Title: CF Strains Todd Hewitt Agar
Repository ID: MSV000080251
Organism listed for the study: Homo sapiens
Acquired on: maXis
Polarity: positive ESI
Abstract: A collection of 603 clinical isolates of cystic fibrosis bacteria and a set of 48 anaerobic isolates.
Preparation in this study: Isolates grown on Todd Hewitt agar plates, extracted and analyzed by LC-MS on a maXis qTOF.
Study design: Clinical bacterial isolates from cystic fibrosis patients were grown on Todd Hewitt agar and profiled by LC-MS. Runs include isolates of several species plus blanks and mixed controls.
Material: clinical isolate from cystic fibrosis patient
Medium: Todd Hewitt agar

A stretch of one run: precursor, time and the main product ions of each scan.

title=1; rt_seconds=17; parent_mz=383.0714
      m/e Abundance
-------------------
 254.1308         9
 236.0914         7
 221.0406         7
 205.0492        10
 204.0319        13
 203.0282       100
 195.0992         7
 191.0525        18
 177.0428        12
 176.0445        14
 155.0236         7
 140.0514        24
 118.0719         9
 110.0566         9

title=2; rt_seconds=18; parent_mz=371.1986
      m/e Abundance
-------------------
 257.0716         6
 255.1362        12
 254.1331        72
 237.1081         7
 196.0944        10
 195.0916       100
 194.1064        22
 194.0011         7
 191.0546         9
 167.1013         6
 140.0531        57
 136.0320         6
 125.0569         5
 118.0735        62

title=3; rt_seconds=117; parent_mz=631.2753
      m/e Abundance
-------------------
 568.2650        18
 555.0408        14
 369.1767        21
 361.1520        14
 353.1500        14
 352.1645        15
 344.1969        15
 264.1086        19
 263.1070       100
 217.0807        14
 199.1159        14
 198.0766        16
 173.0920        15
 102.0582        15

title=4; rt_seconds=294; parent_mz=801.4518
      m/e Abundance
-------------------
 793.6361        14
 695.2353        12
 691.7435        13
 676.5298        14
 638.8083        11
 584.3606        13
 524.2504        13
 474.2863        12
 366.9927        12
 360.1923       100
 292.9698        11
 275.0620        13
 229.1588        14
 220.8131        14

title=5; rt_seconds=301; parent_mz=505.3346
      m/e Abundance
-------------------
 505.3318       100
 427.2965        17
 420.2700        14
 214.0741        16
 211.1021        15
 209.0891        15
 199.1100        15
 169.0616        14
 151.0196        14
 151.0001        15
 145.0554        16
 131.0001        15
 110.0740        23
 107.0068        17

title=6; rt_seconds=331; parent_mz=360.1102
      m/e Abundance
-------------------
 347.0980        29
 346.1611        16
 346.0934       100
 285.1021        19
 260.9906        15
 229.2489        13
 226.0785        15
 221.0680        43
 195.1022        14
 193.0730        17
 149.0763        15
 131.0045        14
 121.0287        53
 103.0989        17

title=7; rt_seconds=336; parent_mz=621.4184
      m/e Abundance
-------------------
 621.4169       100
 619.4183        13
 602.3351        12
 532.0997        16
 390.2021        15
 360.0909        14
 340.1003        13
 335.1873        13
 277.0505        15
 243.0867        19
 187.0324        12
 155.0676        12
 131.0047        14
 110.1033        16

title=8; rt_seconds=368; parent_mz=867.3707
      m/e Abundance
-------------------
 456.1692         3
 455.1674        10
 454.1713        23
 453.1677       100
 438.1957         2
 437.1949         7

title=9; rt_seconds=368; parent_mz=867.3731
      m/e Abundance
-------------------
 456.1696         2
 455.1695        11
 454.1707        28
 453.1684       100
 437.1924         7
 246.9798         2

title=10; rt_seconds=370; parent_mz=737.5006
      m/e Abundance
-------------------
 737.4998       100
 634.9908        10
 539.0786        10
 536.4095         9
 517.1199        10
 437.1900        22
 413.2615         9
 410.9330         9
 374.0374        11
 323.2202         9
 266.1383         9
 248.0742        10
 247.0732        10
 245.8249         9

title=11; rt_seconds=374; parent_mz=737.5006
      m/e Abundance
-------------------
 737.5001       100
 609.0275        15
 490.2200        13
 439.1963        17
 438.2004        18
 437.1971        34
 435.7909        14
 213.7600        15
 169.0978        15
 136.0766        18
 131.0015        23
 129.8468        16
 117.0910        15
  96.0948        12

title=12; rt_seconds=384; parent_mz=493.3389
      m/e Abundance
-------------------
 382.9327        17
 353.3209        32
 352.3200       100
 333.0292        16
 312.7493        15
 310.1112        16
 298.8554        15
 265.0371        15
 245.9405        16
 223.0463        21
 187.0271        17
 181.0217        17
 175.0354        16
 131.0024        14

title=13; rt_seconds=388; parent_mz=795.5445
      m/e Abundance
-------------------
 795.5441       100
 651.3052        14
 644.0251        13
 638.9902        13
 543.0003        12
 494.0839        12
 474.0447        13
 453.2895        11
 356.0549        11
 287.0729        14
 244.0953        15
 195.0054        10
 167.0414        11
  86.0995        12

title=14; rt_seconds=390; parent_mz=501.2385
      m/e Abundance
-------------------
 410.1919        22
 409.1906        49
 355.1653        12
 354.1638        16
 353.2287         9
 353.1636        58
 336.2222        10
 336.1537        11
 335.1541       100
 317.1907        11
 317.1461        25
 248.1246        11
 192.1870        10
 131.0023        10

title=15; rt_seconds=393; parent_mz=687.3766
      m/e Abundance
-------------------
 551.1834         9
 550.2970         9
 461.2255         9
 413.2738        13
 411.2003        10
 410.1909        22
 409.1883       100
 353.1625        10
 335.1522        35
 317.1606        10
 304.3340         9
 296.1807         9
 151.0124         9
 120.0841         8

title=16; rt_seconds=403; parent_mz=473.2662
      m/e Abundance
-------------------
 467.1969        14
 434.2401        19
 433.2350       100
 415.2237        26
 411.2724        11
 355.1429        11
 325.7884        14
 313.3300        16
 285.9494        13
 260.1121        11
 243.1399        12
 195.0026        11
 168.9767        13
 120.9683        11

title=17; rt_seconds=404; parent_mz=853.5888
      m/e Abundance
-------------------
 853.5853       100
 839.2145         9
 763.5399         9
 670.0459        14
 443.2131         9
 350.0147         9
 331.0835        10
 318.8213         9
 263.1339        10
 258.1051        10
 205.1011         9
 200.1295        11
 118.0947        11
 117.0966        12

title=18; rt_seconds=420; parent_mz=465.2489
      m/e Abundance
-------------------
 463.3632        10
 462.3111         9
 401.1717         8
 386.3003        14
 385.2903       100
 377.0621         9
 363.2557         9
 348.4218         9
 335.2133        11
 335.0349        10
 289.0807         9
 281.1391         9
 260.9687        10
 244.1669        10

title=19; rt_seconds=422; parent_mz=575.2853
      m/e Abundance
-------------------
 575.2822       100
 541.6669        10
 486.2059         9
 462.2467        10
 328.2038         9
 242.1796         9
 237.0316         9
 196.1452         9
 186.9918         9
 186.1229        10
 184.9910         9
 151.0051         9
 112.9923         9
  85.1026        10

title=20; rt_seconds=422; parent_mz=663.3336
      m/e Abundance
-------------------
 663.3324       100
 661.4480        60
 644.9385        11
 567.3979        12
 481.2261        11
 439.2135        12
 433.6817        11
 400.1567        11
 337.1375        11
 327.8977        14
 319.1519        11
 257.1163        12
 133.0843        16
 101.0745        17

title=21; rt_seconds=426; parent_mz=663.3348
      m/e Abundance
-------------------
 663.3344       100
 661.4487        14
 659.2695         6
 630.3302         5
 573.1888         6
 553.3036         5
 533.2554         7
 516.9433         6
 419.1865         5
 387.2152         6
 345.0044         5
 214.0682         5
 200.1379         5
 177.1111         5

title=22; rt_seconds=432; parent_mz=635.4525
      m/e Abundance
-------------------
 409.1780        14
 365.1369        15
 355.2152        26
 339.1478        13
 338.2092        15
 337.2055       100
 320.1967        18
 319.1973        30
 314.9995        13
 278.1071        12
 242.2824        20
 239.2464        19
 208.7760        15
  89.0584        16

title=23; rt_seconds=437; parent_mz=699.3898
      m/e Abundance
-------------------
 699.3883       100
 564.3713        12
 553.3633        15
 553.3296        35
 408.2791        14
 407.2709        19
 360.1966        15
 316.1049        20
 315.1042        23
 311.6602        13
 284.2036        14
 180.1454        12
 153.1255        13
 120.0819        14

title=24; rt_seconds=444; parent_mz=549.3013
      m/e Abundance
-------------------
 549.2953        14
 528.9500         8
 380.1698        56
 379.1712       100
 354.2043         8
 319.2228         9
 301.1865         9
 255.0741         8
 246.7955        10
 244.1264        10
 233.1125        16
 215.1606         9
 129.0711         8
 104.9922        14

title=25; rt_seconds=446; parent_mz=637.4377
      m/e Abundance
-------------------
 543.2776        11
 391.1685        11
 379.1737        11
 342.2094        30
 341.2743        14
 341.2031       100
 321.2238        11
 320.2213        15
 319.2154        14
 299.1312        11
 281.1685        11
 185.0097        14
 153.1286        11
 132.1019        15

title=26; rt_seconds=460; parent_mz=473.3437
      m/e Abundance
-------------------
 473.3453       100
 456.3034        14
 427.2761        13
 391.2827        13
 364.1841        11
 332.2023        13
 303.1283        13
 188.1324        15
 187.1521        12
 169.0979        15
 164.9360        12
 151.0759        12
 149.0546        12
 142.9347        12

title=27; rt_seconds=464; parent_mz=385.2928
      m/e Abundance
-------------------
 385.2897       100
 342.1999         8
 324.3221        38
 293.0858         6
 245.1492         7
 227.0633         7
 219.1121         7
 190.1227         7
 154.1382         7
 133.0812         7
 130.9979         8
 126.9456         7
 123.1180         7
  90.9698         7

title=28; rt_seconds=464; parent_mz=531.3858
      m/e Abundance
-------------------
 531.3823       100
 483.3302         9
 365.1902         7
 362.2861        10
 351.0498         8
 324.0894         8
 309.1386         7
 242.2848         7
 242.1208         8
 190.1967         9
 164.9438         9
 162.0486         9
 133.9725        11
 110.1054        10

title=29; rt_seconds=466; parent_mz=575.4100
      m/e Abundance
-------------------
 575.4109       100
 573.4937        13
 573.3372        11
 565.9067        12
 515.2545        11
 464.1886        14
 452.8827        11
 446.9962        11
 376.2358        12
 366.9357        10
 339.9095        11
 320.9226        12
 246.1429        11
 202.9998        11

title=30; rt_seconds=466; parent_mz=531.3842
      m/e Abundance
-------------------
 531.3875       100
 529.3699         8
 515.4260        10
 501.1607         8
 457.3314         8
 400.7371         8
 365.2013         9
 288.9146         8
 242.2876         8
 236.9702         8
 176.0650        11
 164.9385        11
 147.1120         7
  95.0880         7

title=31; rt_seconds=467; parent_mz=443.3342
      m/e Abundance
-------------------
 443.3331       100
 386.2970        12
 355.9947        15
 331.1923        12
 296.1670        12
 289.0432        11
 284.2693        14
 283.2607        12
 197.9953        14
 194.1263        12
 149.0086        13
 137.0688        13
 135.0052        12
 132.1037        13

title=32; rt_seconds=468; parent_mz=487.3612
      m/e Abundance
-------------------
 487.3599       100
 461.7683         7
 404.7471         7
 379.0332         7
 333.2144         7
 314.2206         7
 309.1214        11
 291.2376         7
 258.9526        11
 253.7614         9
 250.0981         7
 215.1403         7
 149.0126        11
 118.0862         7

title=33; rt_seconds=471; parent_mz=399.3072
      m/e Abundance
-------------------
 399.3063       100
 397.3178        12
 355.9529        15
 355.2126        13
 219.9011        11
 198.0818        15
 191.1407        11
 188.9565        12
 167.1670        11
 163.1586        11
 151.0733        11
 116.0748        14
 107.0870        12
  95.0899        15

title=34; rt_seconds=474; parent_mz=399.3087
      m/e Abundance
-------------------
 399.3074       100
 352.3661         9
 323.1313         8
 274.8878        13
 269.0784         9
 254.0021        13
 242.2973         8
 234.8820         9
 233.0849        14
 228.8463         9
 211.0804        11
 188.9433         9
 135.0054        11
 118.9216         9

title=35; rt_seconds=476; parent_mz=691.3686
      m/e Abundance
-------------------
 691.3701       100
 689.4327        16
 575.3857        14
 573.3561        14
 425.2118        25
 405.2509        14
 385.8322        16
 300.1523        15
 199.1242        13
 198.0653        13
 135.0053        16
 129.0530        12
 125.0956        15
 117.0945        16

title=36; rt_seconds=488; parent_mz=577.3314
      m/e Abundance
-------------------
 577.3362        10
 575.2515         9
 408.2034        18
 407.1996        30
 380.1741        26
 379.2193        14
 379.1708       100
 293.7427         9
 292.8031         9
 268.1428        10
 245.1147         9
 242.2937         9
 233.1165        12
 149.0177         8

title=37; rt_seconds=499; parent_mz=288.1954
      m/e Abundance
-------------------
 288.1993        70
 286.1782        16
 209.9209        11
 202.0798        12
 188.0701        38
 186.0532        31
 176.0666        18
 175.0628       100
 174.0637        12
 148.0710        15
 147.0661        21
 146.0598        15
 142.0711        12
 132.0878        12

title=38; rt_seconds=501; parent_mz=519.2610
      m/e Abundance
-------------------
 519.2598       100
 503.2240         8
 476.3024        11
 421.0004        11
 402.0639        11
 363.1732        25
 333.0764        13
 280.6991         8
 252.0573         9
 250.9445         8
 243.2885         8
 224.8790        10
 181.0940         9
 118.9931         9

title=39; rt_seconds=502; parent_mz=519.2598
      m/e Abundance
-------------------
 519.2614       100
 517.4680         5
 516.3545         8
 365.1899         6
 363.1754        13
 333.1848         6
 308.1081         6
 307.1109         6
 267.1022         5
 251.0447         8
 225.2216         7
 190.1250         6
 175.0325         6
 143.0987         8

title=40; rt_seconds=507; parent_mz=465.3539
      m/e Abundance
-------------------
 465.3534       100
 428.2294         6
 383.3015         5
 380.3765         7
 369.3498         6
 353.2287         9
 311.2942         6
 301.0686         8
 283.2589         6
 215.1077         6
 186.9452         7
 177.0925        10
 169.1028         7
  77.0394         8

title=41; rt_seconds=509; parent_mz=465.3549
      m/e Abundance
-------------------
 465.3540       100
 368.3595         7
 356.3544         4
 354.2321         4
 353.2260        10
 352.4026         4
 266.1835         5
 251.1141         5
 205.1239         5
 188.0177         5
 185.1557         4
 181.1792         4
 148.9793         5
  87.0445         6

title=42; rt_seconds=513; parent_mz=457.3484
      m/e Abundance
-------------------
 457.3481       100
 455.3011         5
 451.7408         6
 399.1822         5
 383.8932         7
 381.1289         6
 343.2158         4
 295.2264         6
 257.2656         5
 197.0785         6
 186.9968         7
 169.1364         8
 142.9393         5
 134.0919         8

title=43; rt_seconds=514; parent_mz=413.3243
      m/e Abundance
-------------------
 413.3205       100
 411.1870         7
 309.2328         8
 237.1233         8
 204.1799         7
 202.1094        12
 194.0846         7
 178.1286         8
 145.0554         9
 140.0170        12
 134.1036         8
 119.0886         9
  95.0803         8
  90.0732        11

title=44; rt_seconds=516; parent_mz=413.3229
      m/e Abundance
-------------------
 413.3228       100
 411.3724        13
 373.7876        14
 371.2093        15
 358.2298        14
 350.9267        10
 299.2574        11
 219.7982        17
 215.1809        11
 162.9989        10
 162.0511        17
 153.0605        15
 102.0541        13
 101.0564        16

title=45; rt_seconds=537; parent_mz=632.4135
      m/e Abundance
-------------------
 632.4123       100
 630.3959        17
 629.4110        20
 576.3931        16
 572.3876        40
 569.3074        16
 520.2865        32
 518.2688        19
 460.3250        21
 460.2648        24
 348.1487        24
 326.1574        17
 273.1072        15
 176.0677        16

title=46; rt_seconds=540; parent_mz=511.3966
      m/e Abundance
-------------------
 511.3936       100
 509.3417        34
 468.3185        17
 314.2205        17
 303.9008        19
 283.2648        23
 256.2608        41
 254.1446        19
 243.2385        16
 239.2404        17
 168.0372        15
 128.0568        19
 121.0642        19
 108.0893        19

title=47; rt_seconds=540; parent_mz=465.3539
      m/e Abundance
-------------------
 465.3522       100
 463.2773        11
 448.3974        10
 429.3211        10
 372.8008         8
 353.2252        10
 306.1819        14
 281.1789        11
 220.1345         9
 185.8952        14
 149.0984        10
 126.0536         9
  99.0442         9
  96.0930        11

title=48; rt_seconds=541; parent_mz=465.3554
      m/e Abundance
-------------------
 465.3555       100
 403.7477         5
 403.2325         5
 392.9796         4
 383.3100         4
 353.2275        16
 315.1903         4
 285.2368         4
 250.2018         4
 250.1431         4
 232.1388         4
 209.1110         4
 197.1320         4
  99.1234         4

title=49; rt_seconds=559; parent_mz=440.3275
      m/e Abundance
-------------------
 438.2468        66
 438.1981        71
 355.3242        62
 345.2750        61
 341.2090        67
 327.1570        61
 313.2913        67
 300.2595        69
 295.2266        58
 283.1092        59
 184.8885       100
 125.1002        61
 116.0751        67
  80.9477        77

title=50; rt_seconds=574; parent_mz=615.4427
      m/e Abundance
-------------------
 615.4407       100
 613.5842        17
 613.1854        16
 611.8839        23
 555.3964        15
 300.0730        24
 294.2065        15
 233.1666        15
 225.0396        16
 132.9894        14
 127.1472        15
 117.0902        15
  99.0897        15
  90.9811        15

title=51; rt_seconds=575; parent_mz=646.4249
      m/e Abundance
-------------------
 646.4254       100
 590.4000        16
 587.4042        13
 586.4122        16
 532.2847        13
 474.2870        16
 403.1964        12
 342.7838        11
 281.1581        14
 280.1558        16
 264.0507        11
 262.1401        17
 234.1477        27
 223.0939        12

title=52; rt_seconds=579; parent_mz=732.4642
      m/e Abundance
-------------------
 732.4662       100
 730.4442        14
 687.4459        23
 673.4500        14
 672.4451        14
 591.5436        18
 498.3224        11
 362.2101        11
 306.1677        11
 283.2625        11
 239.1756        10
 224.1429        12
 184.0751        20
  87.0471        13

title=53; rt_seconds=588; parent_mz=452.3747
      m/e Abundance
-------------------
 414.2662        15
 413.3219         9
 413.2674       100
 332.9639         6
 301.1416        28
 208.1017         6
 197.0678         6
 190.0899         9
 168.1003         5
 155.1059         5
 150.0905         5
 136.1138        14
 109.1023         7
  97.0677         5

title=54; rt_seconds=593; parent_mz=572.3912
      m/e Abundance
-------------------
 572.3948       100
 461.2937        17
 460.2674        27
 393.2394        13
 310.8324        12
 269.1107        14
 266.1370        19
 248.1305        29
 220.1320        28
 202.1215        18
 193.1220        23
 161.1110        12
 134.0943        15
 109.1022        13

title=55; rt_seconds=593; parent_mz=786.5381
      m/e Abundance
-------------------
 786.5399       100
 784.5678        28
 782.9926        22
 601.5303        20
 486.7228        20
 413.2701        25
 302.2117        20
 271.8307        26
 229.1498        20
 195.0028        42
 186.1282        22
 175.1336        51
 117.0878        41
  87.0445        37

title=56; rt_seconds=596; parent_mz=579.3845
      m/e Abundance
-------------------
 579.3842       100
 577.3687        32
 521.3009        11
 496.1137        14
 467.2711        12
 405.2747        11
 344.8681        11
 325.1423        11
 293.9883        12
 184.8935        15
 165.0918        12
 163.1436        12
 122.1031        12
  95.0919        11

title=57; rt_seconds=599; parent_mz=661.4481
      m/e Abundance
-------------------
 661.4490        40
 659.5388         6
 659.4623       100
 658.4325         8
 617.8997         6
 577.4565         7
 551.3289         8
 523.5086        11
 523.4653         7
 495.2617         7
 335.2015         7
 293.2129         7
 233.1747         9
 177.1163        13

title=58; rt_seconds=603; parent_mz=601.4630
      m/e Abundance
-------------------
 601.4683       100
 586.2606         9
 583.3761         9
 571.8192        11
 554.3707         9
 545.4504         9
 322.8700         8
 270.3186         9
 268.9639        11
 214.8514        11
 207.0732        10
 193.1082        12
 146.1059         9
 140.0663         9

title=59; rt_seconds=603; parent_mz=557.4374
      m/e Abundance
-------------------
 557.4378       100
 545.0444        14
 507.3434        16
 486.3852        14
 473.2610        13
 339.2136        13
 271.1167        14
 260.1693        13
 237.1355        14
 217.1156        22
 142.1135        17
 140.9028        13
 133.0650        14
  87.0445        16

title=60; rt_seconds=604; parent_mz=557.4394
      m/e Abundance
-------------------
 557.4385       100
 555.4306         9
 536.3639         4
 498.4191         4
 391.7353         4
 287.8413         4
 240.9252         5
 188.0289         5
 184.8866         4
 158.9660         4
 148.1218         5
 134.0967         5
 109.1023         4
  85.1007         5

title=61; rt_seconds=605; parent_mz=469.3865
      m/e Abundance
-------------------
 469.3860       100
 466.9514        13
 455.7135         9
 427.2968         7
 407.3105         6
 397.1837         7
 346.3984        12
 257.2215         7
 197.1515         7
 190.1008         7
 184.8936         7
 168.1196         8
 135.0700         7
  87.1003         7

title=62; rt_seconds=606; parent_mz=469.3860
      m/e Abundance
-------------------
 469.3869       100
 467.3120         3
 467.2260         3
 464.1630         3
 457.5526         3
 435.3389         3
 431.3868         2
 413.8073         2
 403.1963         3
 269.2574         2
 242.7521         3
 240.2220         2
 228.1668         3
 123.1223         2

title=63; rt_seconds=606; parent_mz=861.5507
      m/e Abundance
-------------------
 732.4208        15
 731.4201        16
 675.3505        34
 637.2996        24
 619.2885        35
 582.2368        22
 581.2377        31
 563.2266        18
 528.3036        34
 527.3010       100
 472.2383        31
 471.2379        75
 416.1790        39
 415.1761        81

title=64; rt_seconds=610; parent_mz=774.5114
      m/e Abundance
-------------------
 774.5112       100
 772.5170        12
 715.4974        11
 714.4872        16
 520.3207        10
 387.2310        10
 352.1798        13
 337.1355        13
 334.1555        15
 304.1396         9
 249.1073        15
 117.0880        16
 115.0747        12
 108.0891        13

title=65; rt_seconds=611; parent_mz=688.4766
      m/e Abundance
-------------------
 688.4729       100
 685.4337        23
 632.4581        13
 618.9097        13
 579.3078        16
 576.3399        13
 551.5035        15
 549.4854        25
 473.7852        13
 284.8175        13
 251.0935        17
 205.0873        12
 190.9049        14
  98.9849        13

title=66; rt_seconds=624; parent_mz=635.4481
      m/e Abundance
-------------------
 635.4448       100
 633.4279        66
 633.3750        17
 523.3246        22
 521.3061        23
 515.8912        17
 469.4675        16
 411.1959        28
 409.1900        18
 390.1903        20
 310.3193        17
 239.0896        17
 162.0106        17
 157.0838        17

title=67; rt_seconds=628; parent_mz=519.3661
      m/e Abundance
-------------------
 519.3643       100
 517.3685        19
 517.3340        24
 516.3585        24
 498.2733        16
 409.2482        22
 408.2466        18
 407.2337        26
 365.1679        18
 309.1146        16
 296.1504        20
 245.1558        16
 237.1605        16
  96.0541        16

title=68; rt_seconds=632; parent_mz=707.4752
      m/e Abundance
-------------------
 707.4654       100
 705.4594        32
 704.9698        51
 704.4727        28
 646.4638        22
 552.3547        20
 413.2499        20
 337.1450        24
 260.1664        32
 247.8335        17
 204.0637        17
 175.1275        16
 147.0954        16
 121.1015        16

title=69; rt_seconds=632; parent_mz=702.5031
      m/e Abundance
-------------------
 702.4968       100
 700.5438        30
 699.4550        43
 699.2521        30
 698.9587        37
 603.4536        32
 589.3839        35
 564.5170        34
 471.7666        30
 459.3211        48
 446.8036        42
 323.2027        34
 204.0580        30
 117.0946        32

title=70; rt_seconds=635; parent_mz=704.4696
      m/e Abundance
-------------------
 704.4626        98
 702.5072        63
 702.3833        14
 701.5069       100
 583.9003        13
 335.2641        13
 273.1978        17
 242.8577        13
 235.1593        14
 215.1383        14
 206.1395        15
 140.9572        13
 115.0753        15
  57.9195        17

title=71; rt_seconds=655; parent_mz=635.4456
      m/e Abundance
-------------------
 635.4442       100
 633.6985         7
 633.4323        55
 633.3533         7
 584.5479         7
 553.3897         8
 523.3184        21
 522.3254         8
 522.3083         8
 521.3077        28
 500.4709         7
 441.2565         8
 409.1796         7
 197.0758         7

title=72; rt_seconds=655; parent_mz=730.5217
      m/e Abundance
-------------------
 730.5196       100
 728.4948        22
 727.9869        25
 687.4378        15
 685.4262        14
 663.4343        14
 660.8920        14
 616.3836        14
 561.3129        14
 536.3585        14
 367.2085        15
 221.2327        14
 197.1121        15
 158.9682        15

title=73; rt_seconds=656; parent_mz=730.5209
      m/e Abundance
-------------------
 730.5184       100
 728.5032        18
 686.4370         8
 673.4618         9
 620.4214         9
 618.3950        14
 591.5203        11
 414.3847         8
 407.2410         8
 340.8624         9
 293.1360         8
 279.0818         8
 239.0920         8
 171.0574        10

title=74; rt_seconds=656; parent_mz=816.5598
      m/e Abundance
-------------------
 816.5561       100
 815.0239        40
 814.5399        34
 759.4789        15
 618.2842        15
 561.8882        14
 553.3751        26
 527.3993        14
 514.8383        14
 313.1772        17
 288.1972        57
 286.1751        36
 278.1958        13
 171.1016        16

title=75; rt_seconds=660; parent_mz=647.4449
      m/e Abundance
-------------------
 647.4480       100
 574.5095         8
 531.4069         9
 525.5092         9
 519.3615         8
 490.3522        11
 463.2928        10
 462.2815        10
 442.1773         8
 346.2067         8
 241.2282         8
 226.9517        12
 212.0696         8
 135.0033         9

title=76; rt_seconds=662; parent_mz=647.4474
      m/e Abundance
-------------------
 647.4492       100
 588.4409        15
 535.3255        22
 475.2951        12
 434.2859        14
 406.2266        14
 322.1691        15
 286.1415        20
 229.0690        32
 211.2106        12
 211.0600        21
 193.0491        11
 188.1065        17
 185.1373        12

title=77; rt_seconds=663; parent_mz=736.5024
      m/e Abundance
-------------------
 736.4942       100
 734.4861        49
 734.0005        32
 733.4879        48
 647.4222        50
 302.2434        27
 300.1274        25
 281.0959        33
 279.0949        26
 257.1039        40
 244.1732        28
 239.0903        39
 221.1032        27
 135.0009        28

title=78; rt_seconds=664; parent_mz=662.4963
      m/e Abundance
-------------------
 662.4953       100
 550.3694        45
 518.4332        14
 449.2784        12
 438.2508        12
 365.2176        15
 256.9065        20
 247.7744        12
 232.9608        12
 196.8701        12
 158.9638        21
 149.0283        14
 115.0793        12
  80.9477        12

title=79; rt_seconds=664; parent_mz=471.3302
      m/e Abundance
-------------------
 471.3311       100
 469.4078        29
 409.7905        18
 330.9688        19
 275.0134        16
 272.9634        19
 244.8697        17
 222.0384        15
 199.0012        17
 176.0682        22
 174.0508        22
 162.0540        19
 102.0885        20
  82.9434        15

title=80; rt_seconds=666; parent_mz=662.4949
      m/e Abundance
-------------------
 662.4946       100
 574.4044        13
 551.4408        17
 550.3800        15
 523.4735        20
 495.2647        12
 421.2926        12
 254.9662        13
 234.1697        12
 226.9497        12
 162.0614        15
 162.0260        15
 132.9896        14
 105.0705        13

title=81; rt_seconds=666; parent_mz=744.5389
      m/e Abundance
-------------------
 744.5336       100
 742.6163        13
 742.5219        37
 685.5135        12
 684.5081        15
 336.9808        14
 269.1099        14
 259.9645        15
 251.1493        13
 228.0968        13
 207.1393        13
 175.0417        13
 174.8725        15
 162.0466        12

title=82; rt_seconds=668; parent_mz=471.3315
      m/e Abundance
-------------------
 471.3292       100
 455.1545        12
 369.3359        11
 362.2339        13
 342.2235        11
 311.1874        11
 277.1803        13
 260.7924        14
 205.1132        13
 186.9052        14
 176.0676        30
 123.1183        12
  91.0171        11
  82.9633        14

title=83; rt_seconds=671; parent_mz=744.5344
      m/e Abundance
-------------------
 744.5353       100
 742.5172        37
 688.5114        18
 687.4955         8
 684.5137        11
 632.4144        11
 630.4066        10
 576.3817        11
 573.3990        10
 570.3982         9
 308.1477        11
 251.0926        28
 213.0788         8
 200.9514         8

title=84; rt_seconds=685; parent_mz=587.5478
      m/e Abundance
-------------------
 587.5480       100
 585.5378         9
 583.5922         7
 572.5563         7
 459.3346         7
 420.9795         8
 402.1551         7
 387.3250         7
 331.1704         7
 309.3132         8
 299.9971         7
 286.9480         8
 181.0938         7
 162.0662         7

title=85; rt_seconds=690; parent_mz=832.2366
      m/e Abundance
-------------------
 832.2476        23
 830.5897        33
 429.0840        28
 416.0287        22
 415.0428        22
 364.2141        21
 357.0668        30
 356.0709        84
 355.0682       100
 299.0619        49
 281.0595        31
 241.0915        33
 221.0903        43
 167.0591        21

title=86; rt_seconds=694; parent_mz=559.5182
      m/e Abundance
-------------------
 559.5163       100
 557.4910        18
 557.4326        12
 519.3022        12
 517.3199        13
 415.2246        13
 348.1585        13
 268.9742        13
 226.9504        21
 176.0627        21
 172.9718        12
 158.9609        11
 150.9809        14
  90.9832        18

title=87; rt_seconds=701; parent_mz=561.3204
      m/e Abundance
-------------------
 561.3234       100
 559.5056        18
 559.3807        71
 558.4835        12
 557.5161        11
 516.2257        12
 460.5346        12
 411.2643        14
 390.9611        12
 321.2372        15
 310.3605        15
 310.3010        11
 299.3031        25
 282.2841        11

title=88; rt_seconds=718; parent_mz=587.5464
      m/e Abundance
-------------------
 587.5468       100
 585.5237        11
 585.4497        10
 553.3456        14
 531.3931        10
 530.3677        11
 474.3114        13
 422.8779        11
 419.2538        11
 418.2477        12
 367.9605        10
 226.9496        16
 216.9180        16
 184.8852        17

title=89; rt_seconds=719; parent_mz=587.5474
      m/e Abundance
-------------------
 587.5481       100
 585.8960        12
 585.5270        27
 530.3870        12
 517.5008        12
 419.2527        11
 418.2601        21
 315.1201        12
 294.9918        12
 216.9254        11
 176.0719        13
 150.9760        11
 105.0665        11
  90.9749        17

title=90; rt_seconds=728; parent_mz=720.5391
      m/e Abundance
-------------------
 720.5358       100
 609.4061        14
 608.4122        28
 564.4241        21
 533.3376        18
 496.2890        15
 438.2922        15
 436.2750        23
 391.9390        15
 375.2835        14
 324.1504        17
 157.1038        15
 112.1231        17
  87.0407        14

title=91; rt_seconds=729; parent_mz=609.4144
      m/e Abundance
-------------------
 609.4167       100
 599.5775        12
 506.6905        17
 480.9734        10
 357.2338        11
 311.3026        13
 310.3080        15
 270.9796        14
 254.8963        16
 220.9582        14
 176.0681        12
 172.9168        11
 107.9674        12
  87.0446        11
